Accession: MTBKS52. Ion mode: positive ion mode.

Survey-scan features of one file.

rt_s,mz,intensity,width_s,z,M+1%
459,981.468,9.1e0,5,-,-
459,580.308,8.1e0,3,-,-
459,113.020,6.1e0,3,-,-
459,133.105,3.6e1,8,-,-
459,296.230,3.0e1,5,-,-
459,213.150,1.8e1,4,-,-
459,107.088,1.8e1,4,-,-
459,569.359,1.8e1,4,-,-
459,167.148,1.3e1,5,-,-
459,123.086,8.3e0,6,-,-
459,181.155,5.4e0,4,-,-
460,268.080,3.9e1,5,-,-
460,865.380,2.4e1,4,-,-
460,149.132,3.2e1,3,1,16
460,139.989,1.6e1,3,-,-
460,369.020,1.5e1,3,-,-
460,201.006,9.1e0,6,-,-
461,137.133,3.1e1,6,-,-
461,159.121,1.6e1,2,-,-
461,253.096,8.1e0,5,-,-
461,268.086,3.8e1,4,-,-
461,309.108,2.2e1,4,-,-
462,119.084,2.6e1,6,-,-
462,581.159,6.1e0,3,-,-
462,111.524,1.1e1,7,-,-
463,100.013,6.1e0,4,-,-
463,327.121,8.1e0,5,-,-
464,140.999,8.7e0,3,-,-
464,117.968,6.1e0,5,-,-
464,127.968,5.1e0,3,-,-
465,112.518,7.1e0,13,-,-
465,186.961,4.6e1,14,-,-
465,115.963,1.6e1,3,-,-
467,159.967,1.8e1,6,-,-
468,185.993,6.1e0,3,-,-
468,143.961,1.7e1,8,-,-
468,165.981,4.1e0,4,-,-
469,112.962,1.3e1,8,-,-
471,111.521,1.9e1,11,-,-
471,236.939,1.0e1,4,-,-
